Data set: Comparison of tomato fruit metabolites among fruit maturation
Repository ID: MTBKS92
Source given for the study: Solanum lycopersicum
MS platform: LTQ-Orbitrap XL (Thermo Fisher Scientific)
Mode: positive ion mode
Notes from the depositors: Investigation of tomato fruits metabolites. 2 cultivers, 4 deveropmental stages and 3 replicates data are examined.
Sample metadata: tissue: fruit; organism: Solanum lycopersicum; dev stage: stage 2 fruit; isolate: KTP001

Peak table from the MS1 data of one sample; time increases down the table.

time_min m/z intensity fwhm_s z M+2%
21.01 151.112 3.3e4 15 - -
21.04 550.228 6.0e4 15 - -
21.04 659.326 4.4e4 9 2 -
21.07 388.175 1.3e5 13 1 -
21.07 533.283 3.6e4 7 - -
21.07 534.248 3.3e4 11 - -
21.10 578.184 3.3e4 21 - -
21.13 327.029 5.1e4 13 - -
21.13 198.149 4.5e4 15 - -
21.13 578.312 3.4e4 40 - -
21.19 404.264 3.6e4 77 - -
21.22 592.384 1.2e5 19 1 -
21.22 101.833 3.6e4 9 - -
21.25 670.416 1.7e5 10 1 -
21.25 430.331 5.0e4 12 - -
21.25 634.395 4.2e4 10 - -
21.25 936.517 3.3e4 14 - -
21.25 563.786 3.1e4 5 - -
21.28 841.351 2.0e5 10 1 -
21.28 818.413 5.6e4 18 2 -
21.28 578.222 5.4e4 18 - -
21.28 679.298 3.1e4 8 - -
21.30 436.856 2.4e5 13 3 -
21.30 199.170 8.9e4 22 - -
21.30 289.092 8.6e4 8 - -
21.30 295.107 7.9e4 8 - -
21.30 1108.554 7.5e4 11 1 -
21.30 577.965 6.9e4 10 - -
21.30 271.081 6.0e4 8 - -
21.30 658.336 3.5e4 11 - -
21.30 578.004 3.3e4 16 - -
21.33 662.766 2.5e5 11 2 -
21.33 115.039 2.2e5 11 - -
21.33 646.798 2.0e5 10 2 -
21.33 442.180 1.8e5 11 3 -
21.33 619.208 1.8e5 11 1 -
21.33 677.783 1.5e5 11 2 -
21.33 407.733 1.3e5 11 2 -
21.33 976.511 1.3e5 10 1 -
21.33 569.786 1.2e5 11 2 -
21.33 670.788 1.1e5 8 - -
21.33 657.789 7.8e4 13 2 -
21.33 431.530 6.0e4 13 3 -
21.33 223.060 5.7e4 11 - -
21.33 578.124 5.7e4 18 - -
21.33 133.050 4.6e4 13 - -
21.33 578.279 4.5e4 10 - -
21.33 578.158 4.4e4 11 - -
21.33 578.331 4.0e4 41 - -
21.33 671.290 3.5e4 9 - -
21.33 203.615 3.5e4 8 - -
21.33 421.134 3.4e4 13 - -
21.33 1102.699 3.3e4 30 - -
21.36 1271.108 2.4e5 8 1 -
21.36 635.807 2.3e5 9 2 -
21.36 488.759 1.9e5 11 2 -
21.36 473.754 1.9e5 11 2 -
21.36 525.286 1.4e5 9 2 -
21.36 814.482 1.2e5 8 - -
21.36 872.420 1.0e5 11 2 -
21.36 327.035 9.5e4 18 - -
21.36 295.097 7.9e4 11 - -
21.36 414.337 7.8e4 11 1 -
21.36 644.301 7.5e4 11 - -
21.36 647.786 7.5e4 13 - -
21.36 327.040 7.2e4 33 - -
21.36 662.262 6.4e4 11 - -
21.36 1118.723 6.0e4 30 - -
21.36 141.179 5.9e4 8 - -
21.36 235.175 5.0e4 23 - -
21.36 190.054 5.0e4 33 - -
21.36 578.112 4.9e4 15 - -
21.36 363.725 4.6e4 8 - -
21.36 190.083 4.4e4 25 - -
21.36 578.196 4.1e4 13 - -
21.36 190.075 4.1e4 43 - -
21.36 574.374 4.0e4 10 - -
21.36 888.496 4.0e4 6 - -
21.36 578.131 4.0e4 11 - -
21.36 190.036 3.9e4 44 - -
21.36 141.291 3.2e4 8 - -
21.38 199.171 1.0e5 14 - -
21.38 211.133 5.9e4 55 - -
21.38 1032.537 5.9e4 8 1 -
21.38 578.410 5.4e4 16 - -
21.38 199.168 5.1e4 25 - -
21.38 578.356 4.9e4 18 - -
21.38 819.415 4.0e4 13 - -
21.38 592.373 3.8e4 10 - -
21.38 198.382 3.7e4 22 - -
21.38 578.301 3.7e4 10 - -
21.41 474.233 2.2e5 11 1 -
21.41 191.143 1.3e5 11 - -
21.41 421.186 9.4e4 13 - -
21.41 327.047 7.2e4 5 - -
21.41 502.265 4.2e4 12 - -
21.41 641.271 4.0e4 20 - -
21.41 253.143 3.3e4 22 - -
21.41 578.370 3.2e4 35 - -
21.44 273.076 5.4e4 12 - -
21.44 539.301 4.1e4 15 - -
21.46 209.154 8.8e4 17 - -
21.46 199.181 7.9e4 20 - -
21.46 578.092 3.8e4 9 - -
21.49 578.063 4.7e4 16 - -
21.52 548.307 2.4e5 10 2 -
21.52 543.296 1.7e5 10 2 -
21.52 612.411 1.7e5 12 1 -
21.52 444.751 9.3e4 12 2 -
21.52 525.778 6.4e4 14 2 -
21.52 378.730 5.2e4 15 2 -
21.52 536.769 4.8e4 10 - -
21.52 459.756 4.6e4 20 - -
21.55 1068.559 1.8e5 10 1 23
21.55 450.358 8.1e4 10 1 -
21.55 197.117 4.6e4 166 - -
21.55 235.186 3.9e4 15 - -
21.55 1119.726 3.5e4 52 - -
21.58 327.048 4.4e4 14 - -
21.58 126.055 4.0e4 88 - -
21.61 576.270 6.9e4 9 1 -
21.61 424.197 6.5e4 10 - -
21.64 235.184 7.3e4 6 - -
21.64 102.093 4.1e4 12 - -
21.73 327.035 4.8e4 11 - -
21.73 498.254 4.4e4 12 - -
21.73 348.202 3.2e4 18 - -
21.76 388.175 4.4e4 11 1 -
21.76 352.233 3.8e4 29 - -
21.76 436.342 3.7e4 32 - -
21.78 550.228 5.9e4 10 - -
21.78 436.218 4.9e4 10 - -
21.80 889.240 1.4e5 11 1 -
21.80 135.117 5.4e4 11 - -
21.80 578.322 5.1e4 21 - -
21.80 610.395 3.3e4 16 - -
21.83 896.464 2.3e5 8 1 16
21.85 482.285 1.2e5 33 2 -
21.85 677.282 6.1e4 8 1 -
21.85 374.160 3.7e4 12 - -
21.87 459.222 1.2e5 13 1 -
21.87 327.038 8.6e4 11 - -
21.89 327.044 1.1e5 14 - -
21.89 578.500 4.1e4 10 - -
21.89 307.990 3.3e4 13 - -
21.92 578.197 5.7e4 11 - -
21.92 578.369 4.6e4 28 - -
21.94 471.249 8.7e4 15 - -
21.94 919.574 7.8e4 5 - -
21.94 578.083 5.3e4 9 - -
21.94 578.176 4.4e4 14 - -
21.94 918.373 4.3e4 14 3 -
21.94 198.382 3.3e4 25 - -
21.96 271.081 1.7e5 11 - -
21.96 229.627 1.5e5 13 - -
21.96 919.550 1.2e5 5 1 -
21.96 327.049 1.2e5 18 - -
21.96 199.180 1.1e5 55 - -
21.96 247.133 1.0e5 14 - -
21.96 297.704 9.9e4 14 2 -
21.96 501.733 8.7e4 14 2 -
21.96 487.166 8.1e4 14 - -
21.96 578.231 7.8e4 11 - -
21.96 265.143 7.4e4 14 - -
21.96 578.248 7.3e4 10 - -
21.96 190.061 6.8e4 15 - -
21.96 459.756 6.5e4 9 - -
21.96 578.290 6.3e4 17 - -
21.96 198.388 5.4e4 7 - -
21.96 578.393 5.2e4 18 - -
21.96 190.086 5.1e4 22 - -
21.96 190.033 4.9e4 23 - -
21.96 190.026 4.8e4 22 - -
21.96 481.739 4.2e4 10 - -
21.96 793.555 4.1e4 7 - -
21.96 190.097 4.0e4 20 - -
21.96 680.034 3.8e4 25 - -
21.96 346.956 3.7e4 18 - -
21.96 190.022 3.7e4 25 - -
21.96 578.429 3.6e4 6 - -
21.96 109.028 3.6e4 14 - -
21.96 190.008 3.6e4 13 - -
21.96 190.019 3.6e4 26 - -
21.96 578.451 3.4e4 19 - -
21.98 289.092 2.2e5 11 1 -
21.98 319.489 9.6e4 14 3 -
21.98 919.010 8.5e4 10 - -
21.98 229.878 7.3e4 13 - -
21.98 199.173 7.1e4 16 - -
21.98 578.269 6.9e4 14 - -
21.98 190.054 6.6e4 16 - -
21.98 190.068 6.5e4 15 - -
21.98 190.076 5.9e4 18 - -
21.98 918.303 5.9e4 9 - -
21.98 190.047 5.8e4 22 - -
21.98 578.217 5.7e4 14 - -
21.98 190.079 5.3e4 23 - -
21.98 471.735 4.9e4 11 2 -
21.98 472.247 4.8e4 22 - -
21.98 190.093 4.4e4 20 - -
